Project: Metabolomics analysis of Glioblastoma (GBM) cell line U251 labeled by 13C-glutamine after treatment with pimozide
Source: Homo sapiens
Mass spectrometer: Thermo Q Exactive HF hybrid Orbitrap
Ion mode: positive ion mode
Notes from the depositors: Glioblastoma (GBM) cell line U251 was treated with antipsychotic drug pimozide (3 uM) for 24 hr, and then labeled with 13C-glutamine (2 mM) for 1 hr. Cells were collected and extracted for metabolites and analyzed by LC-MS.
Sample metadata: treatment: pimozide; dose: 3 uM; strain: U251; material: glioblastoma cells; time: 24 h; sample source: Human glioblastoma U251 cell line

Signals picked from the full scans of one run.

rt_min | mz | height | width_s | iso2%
12.56 | 210.110 | 2.2e5 | 33 | -
12.57 | 680.476 | 1.4e6 | 7 | 12
12.57 | 663.452 | 7.6e5 | 7 | 12
12.57 | 721.504 | 6.5e5 | 6 | 15
12.57 | 685.432 | 3.0e5 | 7 | -
12.58 | 377.145 | 2.1e5 | 2 | -
12.60 | 271.079 | 2.1e5 | 4 | -
12.60 | 131.162 | 3.0e5 | 16 | -
12.61 | 210.170 | 9.1e5 | 11 | -
12.62 | 117.091 | 2.7e5 | 11 | -
12.63 | 272.185 | 6.4e5 | 5 | -
12.69 | 267.120 | 4.0e5 | 22 | -
12.69 | 239.088 | 1.8e5 | 31 | -
12.70 | 284.109 | 3.0e5 | 3 | 14
12.71 | 262.128 | 1.9e5 | 4 | -
12.73 | 268.175 | 7.7e5 | 4 | -
12.78 | 328.196 | 6.6e5 | 3 | -
12.78 | 209.078 | 2.7e5 | 6 | -
12.79 | 283.194 | 1.8e5 | 4 | -
12.80 | 282.191 | 1.4e6 | 4 | -
12.84 | 155.974 | 2.7e5 | 54 | -
12.84 | 136.062 | 3.6e5 | 151 | -
12.85 | 254.102 | 5.3e5 | 4 | -
12.85 | 276.084 | 4.1e5 | 3 | -
12.86 | 298.186 | 5.2e5 | 3 | -
12.90 | 132.076 | 2.3e5 | 164 | -
12.92 | 232.154 | 2.2e5 | 15 | -
12.95 | 432.279 | 1.1e6 | 3 | -
12.96 | 433.283 | 2.2e5 | 3 | -
13.01 | 184.169 | 3.1e5 | 8 | -
13.05 | 566.303 | 3.0e5 | 2 | -
13.05 | 243.206 | 2.8e5 | 5 | -
13.07 | 267.120 | 5.4e5 | 6 | -
13.07 | 340.258 | 5.0e5 | 3 | -
13.07 | 262.164 | 2.8e5 | 6 | -
13.15 | 199.094 | 2.5e5 | 13 | -
13.18 | 211.095 | 3.0e5 | 26 | -
13.20 | 560.798 | 3.8e5 | 2 | -
13.21 | 295.114 | 4.6e5 | 7 | -
13.21 | 304.175 | 1.8e5 | 11 | -
13.22 | 290.159 | 4.0e5 | 8 | -
13.25 | 256.154 | 2.2e5 | 3 | -
13.26 | 152.107 | 2.6e5 | 4 | -
13.26 | 142.122 | 1.3e6 | 3 | -
13.26 | 124.112 | 6.8e5 | 3 | -
13.26 | 153.091 | 4.8e5 | 4 | -
13.26 | 125.096 | 3.4e5 | 4 | -
13.26 | 107.085 | 2.9e5 | 4 | -
13.26 | 397.230 | 2.7e5 | 2 | -
13.26 | 226.084 | 6.8e5 | 4 | 8
13.26 | 219.170 | 4.2e5 | 3 | -
13.26 | 209.078 | 3.3e5 | 5 | -
13.26 | 204.123 | 2.3e5 | 5 | -
13.27 | 224.074 | 3.1e5 | 4 | -
13.30 | 253.141 | 4.9e5 | 5 | -
13.30 | 155.106 | 2.2e5 | 7 | -
13.32 | 372.222 | 2.2e5 | 3 | -
13.34 | 476.306 | 8.3e5 | 3 | 4
13.36 | 312.201 | 5.1e5 | 3 | -
13.37 | 269.136 | 2.9e5 | 7 | -
13.39 | 199.130 | 3.0e5 | 6 | -
13.39 | 114.066 | 2.2e5 | 242 | -
13.42 | 213.112 | 3.6e5 | 17 | -
13.42 | 233.149 | 3.0e5 | 9 | -
13.43 | 342.211 | 2.4e5 | 3 | -
13.43 | 255.132 | 3.6e5 | 9 | -
13.44 | 215.139 | 7.0e5 | 9 | -
13.53 | 185.117 | 2.2e5 | 4 | -
13.54 | 326.216 | 2.2e5 | 3 | -
13.56 | 340.195 | 4.5e5 | 3 | -
13.58 | 260.149 | 2.8e5 | 27 | -
13.62 | 499.803 | 3.2e5 | 3 | -
13.62 | 271.115 | 5.3e5 | 8 | -
13.66 | 290.159 | 2.5e5 | 6 | -
13.66 | 170.096 | 1.9e5 | 9 | -
13.67 | 295.114 | 2.2e5 | 5 | -
13.67 | 283.115 | 2.8e5 | 14 | -
13.69 | 520.332 | 7.2e5 | 2 | 5
13.69 | 276.126 | 2.2e5 | 3 | -
13.74 | 139.075 | 3.0e5 | 14 | -
13.77 | 263.084 | 1.0e6 | 9 | 4
13.83 | 172.133 | 3.8e5 | 16 | -
13.83 | 565.302 | 2.4e5 | 3 | -
13.83 | 209.117 | 2.2e5 | 6 | -
13.86 | 481.258 | 4.1e5 | 3 | -
13.86 | 283.151 | 2.0e5 | 5 | -
13.87 | 241.068 | 2.5e5 | 4 | -
13.90 | 457.138 | 2.2e5 | 3 | -
13.92 | 290.196 | 2.0e5 | 3 | -
13.96 | 288.180 | 2.5e5 | 4 | -
13.99 | 313.161 | 2.6e5 | 4 | -
13.99 | 283.151 | 2.3e5 | 4 | -
14.00 | 564.358 | 4.9e5 | 3 | 7
14.01 | 283.115 | 3.2e5 | 6 | -
14.01 | 278.159 | 2.5e5 | 5 | -
14.02 | 74.060 | 3.0e5 | 87 | -
14.03 | 457.138 | 2.4e5 | 3 | -
14.04 | 341.156 | 1.8e5 | 8 | -
14.09 | 188.128 | 5.1e5 | 26 | -
14.09 | 125.096 | 1.8e5 | 23 | -
14.09 | 111.080 | 7.4e5 | 21 | -
14.09 | 237.148 | 3.4e5 | 5 | -
14.10 | 171.101 | 5.1e5 | 26 | -
14.10 | 153.091 | 4.1e5 | 26 | -
14.11 | 271.115 | 6.3e5 | 6 | -
14.11 | 121.101 | 4.3e5 | 11 | -
14.11 | 166.094 | 2.1e5 | 11 | -
14.12 | 260.185 | 2.7e5 | 3 | 14
14.13 | 123.080 | 1.2e6 | 12 | -
14.13 | 453.343 | 6.3e5 | 3 | 5
14.13 | 74.060 | 2.8e5 | 2 | -
14.14 | 230.138 | 2.2e5 | 12 | -
14.15 | 200.128 | 5.5e5 | 11 | -
14.15 | 244.154 | 1.8e5 | 8 | -
14.16 | 95.085 | 4.1e5 | 12 | -
14.19 | 232.154 | 2.9e5 | 6 | -
14.20 | 237.110 | 2.0e5 | 6 | -
14.21 | 295.151 | 3.3e5 | 4 | -
14.24 | 213.146 | 4.4e5 | 4 | -
14.24 | 69.070 | 1.9e5 | 4 | -
14.27 | 74.060 | 3.1e5 | 29 | -
14.28 | 608.385 | 3.0e5 | 3 | 8
14.28 | 288.180 | 2.0e5 | 4 | -
14.35 | 409.251 | 1.9e5 | 3 | -
14.44 | 355.219 | 1.8e5 | 2 | -
14.45 | 249.169 | 2.4e5 | 11 | -
14.50 | 109.101 | 2.7e5 | 6 | -
14.54 | 179.063 | 4.1e5 | 9 | -
14.55 | 652.409 | 2.1e5 | 2 | -
14.55 | 335.222 | 2.1e5 | 3 | -
14.56 | 185.117 | 2.2e5 | 8 | -
14.57 | 202.143 | 4.1e5 | 7 | -
14.57 | 167.106 | 4.5e5 | 8 | -
14.57 | 288.180 | 2.3e5 | 10 | -
14.61 | 268.211 | 2.7e5 | 5 | -
14.61 | 272.149 | 4.3e5 | 7 | -
14.61 | 258.169 | 3.0e5 | 5 | -
14.61 | 260.149 | 2.2e5 | 8 | -
14.61 | 234.133 | 1.2e6 | 4 | -
14.61 | 173.080 | 3.6e5 | 4 | -
14.61 | 280.151 | 3.4e5 | 5 | -
14.61 | 285.130 | 3.0e5 | 5 | -
14.62 | 239.088 | 1.1e6 | 4 | -
14.63 | 273.167 | 8.1e5 | 6 | -
14.63 | 225.110 | 1.9e5 | 8 | -
14.66 | 246.169 | 6.9e5 | 9 | -
14.67 | 211.132 | 7.4e5 | 9 | -
14.67 | 313.161 | 2.2e5 | 6 | -
14.67 | 251.125 | 2.3e5 | 9 | -
14.67 | 229.143 | 3.1e5 | 8 | -
14.68 | 377.232 | 4.1e5 | 3 | -
14.72 | 271.115 | 5.8e5 | 6 | -
14.74 | 249.144 | 2.7e5 | 8 | -
14.75 | 80.948 | 2.9e5 | 393 | -
14.78 | 221.138 | 3.4e5 | 5 | -
14.78 | 238.164 | 2.8e5 | 5 | -
14.78 | 156.138 | 7.6e5 | 476 | -
14.79 | 202.143 | 7.8e5 | 3 | -
14.79 | 357.235 | 7.3e5 | 2 | -
14.79 | 224.126 | 1.5e6 | 3 | -
14.79 | 184.133 | 1.2e6 | 3 | -
14.79 | 272.149 | 5.4e5 | 6 | -
14.80 | 657.363 | 2.8e5 | 2 | -
14.81 | 166.086 | 2.3e5 | 10 | -
14.81 | 658.032 | 2.0e5 | 2 | -
14.82 | 173.071 | 3.0e5 | 4 | -
14.83 | 280.151 | 2.5e5 | 3 | -
14.83 | 258.169 | 2.3e5 | 3 | -
14.87 | 285.130 | 5.7e5 | 4 | -
14.87 | 262.164 | 2.1e5 | 5 | -
14.88 | 218.138 | 3.0e5 | 6 | -
14.89 | 139.075 | 2.8e5 | 8 | -
14.89 | 199.096 | 2.2e5 | 7 | -
14.90 | 399.245 | 5.5e5 | 3 | -
14.92 | 575.284 | 1.3e6 | 3 | 9
14.92 | 592.311 | 4.9e5 | 3 | 11
14.92 | 597.267 | 2.6e5 | 3 | -
14.94 | 223.094 | 3.2e5 | 8 | -
14.96 | 280.151 | 2.3e5 | 3 | -
14.96 | 258.169 | 1.8e5 | 4 | -
14.98 | 125.096 | 1.9e5 | 13 | -
14.98 | 286.164 | 2.8e5 | 7 | -
14.99 | 329.156 | 5.4e5 | 9 | -
14.99 | 324.201 | 1.8e5 | 4 | -
14.99 | 167.106 | 3.7e5 | 15 | -
15.02 | 379.248 | 8.8e5 | 3 | -
15.04 | 269.137 | 4.1e5 | 6 | -
15.10 | 223.130 | 2.2e5 | 5 | -
15.12 | 421.259 | 5.1e5 | 3 | -
15.14 | 227.127 | 2.4e5 | 6 | -
15.17 | 355.062 | 6.7e5 | 8 | -
15.18 | 180.159 | 1.3e6 | 4 | -
15.18 | 107.070 | 5.7e5 | 5 | -
15.18 | 89.059 | 2.6e5 | 5 | -
15.19 | 185.115 | 7.9e5 | 4 | -
15.19 | 279.120 | 4.1e5 | 5 | -
15.19 | 275.168 | 3.2e5 | 4 | -
15.20 | 313.161 | 2.7e5 | 5 | -
15.23 | 401.261 | 6.6e5 | 2 | -
15.25 | 261.073 | 3.3e5 | 5 | -
15.28 | 272.040 | 6.7e5 | 4 | 8
15.28 | 294.022 | 3.8e5 | 4 | 10
15.29 | 779.967 | 2.1e5 | 3 | -
15.29 | 857.462 | 5.0e5 | 5 | -
15.30 | 779.512 | 6.8e5 | 4 | -
15.30 | 779.421 | 5.9e5 | 4 | -
15.30 | 779.876 | 3.6e5 | 4 | -
15.30 | 714.554 | 3.2e5 | 4 | -
15.30 | 714.637 | 4.8e5 | 3 | -
15.30 | 857.261 | 4.5e5 | 4 | -
15.30 | 779.239 | 1.8e5 | 4 | -
15.30 | 857.161 | 2.9e5 | 4 | -
15.31 | 241.068 | 7.8e5 | 4 | -
15.31 | 779.603 | 7.5e5 | 4 | -
15.31 | 779.785 | 4.8e5 | 4 | -
15.31 | 779.330 | 4.4e5 | 4 | -
15.31 | 714.721 | 3.9e5 | 5 | -
15.31 | 345.151 | 3.9e5 | 7 | -
15.31 | 714.888 | 3.1e5 | 4 | -
15.31 | 714.471 | 2.2e5 | 3 | -
15.31 | 779.694 | 6.9e5 | 4 | -
15.31 | 857.362 | 6.5e5 | 4 | -
15.31 | 857.562 | 4.9e5 | 4 | -
15.31 | 443.271 | 4.2e5 | 2 | -
15.31 | 257.042 | 2.9e5 | 4 | -
15.31 | 857.762 | 2.6e5 | 4 | -
15.31 | 714.971 | 1.8e5 | 3 | -
15.31 | 857.662 | 3.7e5 | 3 | -
15.32 | 857.864 | 2.2e5 | 3 | -
15.33 | 243.087 | 3.4e5 | 3 | -
15.33 | 265.069 | 3.7e5 | 3 | -
15.33 | 219.137 | 3.1e5 | 4 | -
15.38 | 244.154 | 4.9e5 | 29 | -
15.39 | 540.303 | 1.1e6 | 2 | -
15.41 | 423.274 | 3.6e5 | 2 | -
15.42 | 414.284 | 1.9e5 | 3 | -
15.46 | 465.284 | 3.6e5 | 2 | -
15.53 | 252.180 | 5.1e5 | 8 | -
15.53 | 329.156 | 5.2e5 | 7 | -
15.53 | 257.136 | 3.7e5 | 8 | -
15.54 | 235.153 | 1.2e6 | 8 | 1
15.54 | 445.287 | 2.6e5 | 2 | -
15.54 | 109.101 | 2.3e5 | 7 | -
15.55 | 195.099 | 6.0e5 | 4 | -
15.56 | 442.277 | 3.5e5 | 3 | -
15.58 | 101.059 | 7.3e5 | 8 | -
15.58 | 487.298 | 2.3e5 | 2 | -
15.59 | 280.151 | 1.1e6 | 3 | -
15.59 | 240.159 | 3.5e5 | 3 | -
15.59 | 258.169 | 7.3e5 | 3 | -
15.59 | 229.143 | 3.0e5 | 9 | -
15.59 | 251.125 | 6.0e5 | 9 | -
15.60 | 246.169 | 1.0e6 | 9 | -
15.62 | 267.120 | 2.5e5 | 11 | -
15.64 | 262.164 | 3.1e5 | 7 | -
15.68 | 130.159 | 8.0e5 | 21 | -
15.68 | 239.127 | 4.1e5 | 5 | -
15.68 | 256.154 | 3.9e5 | 4 | -
15.68 | 229.107 | 3.8e5 | 5 | -
15.68 | 181.086 | 2.7e5 | 4 | -
15.68 | 246.133 | 1.0e6 | 5 | -
15.69 | 109.065 | 1.9e5 | 6 | -
15.69 | 211.096 | 2.6e5 | 6 | -
15.70 | 169.086 | 3.7e5 | 10 | -
15.70 | 288.180 | 1.8e5 | 8 | -
15.70 | 260.185 | 2.6e5 | 3 | -
15.70 | 282.167 | 1.9e5 | 2 | -
15.71 | 255.120 | 3.2e5 | 3 | -
15.71 | 216.159 | 3.1e5 | 3 | -
15.71 | 269.136 | 2.9e5 | 8 | -
15.73 | 329.156 | 4.9e5 | 5 | -
15.76 | 290.142 | 9.4e5 | 3 | 4
15.77 | 267.157 | 2.2e5 | 6 | -
15.80 | 207.159 | 3.9e5 | 3 | -
15.80 | 250.164 | 3.4e5 | 7 | -
15.80 | 224.185 | 1.9e5 | 3 | -
15.82 | 237.148 | 3.6e5 | 5 | -
15.83 | 255.158 | 1.8e5 | 7 | -
15.85 | 325.161 | 2.4e5 | 11 | -
15.85 | 264.144 | 1.9e5 | 7 | -
15.87 | 213.148 | 2.0e5 | 5 | -
15.87 | 253.141 | 3.1e5 | 6 | -
15.89 | 249.109 | 2.3e5 | 7 | -
15.89 | 227.127 | 5.2e5 | 4 | -
15.91 | 258.169 | 1.9e5 | 5 | -
15.92 | 218.120 | 1.2e6 | 3 | 6
15.95 | 299.146 | 3.2e5 | 2 | -
15.97 | 153.127 | 2.1e5 | 2 | -
15.97 | 152.143 | 5.1e5 | 2 | -
15.97 | 135.117 | 2.3e5 | 2 | -
15.97 | 254.115 | 8.1e5 | 2 | 8
15.97 | 170.154 | 7.1e5 | 2 | -
15.97 | 453.293 | 3.1e5 | 1 | -
15.97 | 180.138 | 2.0e5 | 2 | -
15.98 | 244.154 | 5.9e5 | 9 | -
15.99 | 239.126 | 7.8e5 | 4 | -
15.99 | 211.132 | 2.7e5 | 6 | -
15.99 | 276.180 | 1.9e5 | 5 | -
15.99 | 309.226 | 1.0e6 | 8 | -
16.01 | 232.154 | 4.2e5 | 3 | -
16.01 | 254.136 | 2.2e5 | 3 | -
16.01 | 326.253 | 6.1e5 | 7 | -
16.04 | 299.146 | 8.8e5 | 2 | -
16.04 | 259.153 | 1.8e5 | 2 | -
16.04 | 231.133 | 3.1e5 | 3 | -
16.08 | 233.078 | 5.8e5 | 3 | -
16.08 | 149.059 | 2.6e5 | 3 | -
16.09 | 331.205 | 6.2e5 | 3 | -
16.10 | 123.099 | 1.8e5 | 29 | -
16.10 | 260.185 | 2.3e5 | 2 | -
16.12 | 599.089 | 2.0e5 | 6 | -
16.12 | 598.838 | 2.9e5 | 6 | -
16.13 | 598.587 | 1.9e5 | 6 | -
16.15 | 179.106 | 2.3e5 | 11 | -
16.16 | 288.035 | 7.7e5 | 3 | 9
16.16 | 236.164 | 3.3e5 | 4 | -
16.17 | 197.117 | 8.6e5 | 4 | -
16.17 | 139.075 | 2.4e5 | 4 | -
16.17 | 310.017 | 7.4e5 | 3 | 9
16.19 | 295.151 | 2.6e5 | 5 | -
16.19 | 273.169 | 2.1e5 | 4 | -
16.20 | 290.196 | 2.1e5 | 5 | -
16.23 | 343.172 | 2.2e5 | 3 | -
16.23 | 237.109 | 3.4e5 | 5 | -
16.23 | 281.136 | 2.6e5 | 7 | -
16.25 | 239.127 | 1.1e6 | 3 | -
16.26 | 243.206 | 3.8e5 | 2 | -
16.26 | 265.188 | 2.3e5 | 2 | -
16.29 | 216.159 | 6.7e5 | 7 | -
16.29 | 199.133 | 3.3e5 | 10 | -
16.29 | 181.122 | 5.1e5 | 7 | -
16.30 | 787.405 | 2.1e5 | 2 | -
16.31 | 341.156 | 1.8e5 | 26 | -
16.32 | 254.175 | 1.3e6 | 3 | -
16.33 | 144.174 | 2.7e5 | 8 | -
16.35 | 255.159 | 2.9e5 | 4 | -
16.35 | 716.734 | 2.2e5 | 5 | -
16.35 | 295.151 | 2.5e5 | 9 | -
16.36 | 717.068 | 2.6e5 | 6 | -
16.40 | 97.065 | 5.3e5 | 6 | -
16.40 | 232.154 | 6.2e5 | 4 | -
16.41 | 230.154 | 2.2e5 | 6 | -
16.43 | 343.135 | 2.1e5 | 5 | -
16.44 | 320.206 | 2.7e5 | 5 | -
16.44 | 211.132 | 3.4e5 | 7 | -
16.45 | 318.190 | 6.4e5 | 4 | -
16.45 | 241.203 | 2.0e5 | 12 | -
16.45 | 256.154 | 1.1e6 | 7 | -
16.46 | 223.132 | 1.8e5 | 4 | -
16.47 | 61.028 | 3.7e5 | 25 | -
16.47 | 228.138 | 1.3e6 | 6 | -
16.51 | 270.169 | 6.7e5 | 4 | -
16.52 | 113.096 | 3.1e5 | 4 | -
16.53 | 253.143 | 5.2e5 | 5 | -
16.55 | 313.161 | 2.9e5 | 3 | -
16.55 | 209.117 | 2.0e5 | 5 | -
16.56 | 141.091 | 2.0e5 | 4 | -
16.56 | 318.190 | 7.8e5 | 5 | -
16.57 | 323.145 | 3.8e5 | 8 | -
16.57 | 260.149 | 2.1e5 | 7 | -
16.61 | 841.607 | 8.8e5 | 5 | -
16.61 | 777.411 | 2.5e5 | 3 | -
16.62 | 842.111 | 7.5e5 | 4 | -
16.62 | 184.169 | 4.7e5 | 2 | -
16.62 | 777.102 | 4.0e5 | 4 | -
16.62 | 777.025 | 4.0e5 | 5 | -
16.62 | 166.159 | 3.7e5 | 2 | -
16.62 | 843.941 | 2.2e5 | 3 | -
16.62 | 776.870 | 2.2e5 | 2 | -
16.62 | 777.487 | 1.9e5 | 1 | -
16.62 | 841.776 | 1.5e6 | 5 | -
16.62 | 268.130 | 1.0e6 | 2 | -
16.62 | 777.179 | 5.1e5 | 3 | -
16.62 | 843.691 | 3.5e5 | 3 | -
16.62 | 843.775 | 3.4e5 | 3 | -
16.62 | 269.135 | 3.4e5 | 6 | -
16.62 | 200.164 | 3.0e5 | 6 | -
16.62 | 184.206 | 2.2e5 | 9 | -
16.62 | 841.692 | 1.2e6 | 5 | -
16.62 | 842.193 | 5.6e5 | 4 | -
16.62 | 777.333 | 3.0e5 | 4 | -
16.62 | 776.947 | 2.9e5 | 3 | -
16.62 | 481.324 | 2.6e5 | 1 | -
16.62 | 843.608 | 3.7e5 | 5 | -
16.62 | 255.158 | 3.1e5 | 4 | -
16.62 | 843.523 | 2.8e5 | 5 | -
16.62 | 841.440 | 2.0e5 | 4 | -
16.63 | 777.257 | 3.6e5 | 5 | -
16.63 | 113.059 | 2.7e5 | 7 | -
16.63 | 247.153 | 5.9e5 | 5 | -
16.63 | 264.180 | 3.0e5 | 5 | -
16.63 | 304.157 | 2.9e5 | 4 | -
16.63 | 155.106 | 2.7e5 | 5 | -
16.64 | 841.524 | 4.1e5 | 4 | -
16.65 | 274.201 | 2.1e5 | 3 | -
16.65 | 843.440 | 1.8e5 | 5 | -
16.65 | 369.187 | 1.9e5 | 17 | -
16.65 | 244.153 | 2.4e5 | 4 | -
16.66 | 163.111 | 7.2e5 | 3 | -
16.66 | 245.125 | 3.9e5 | 3 | -
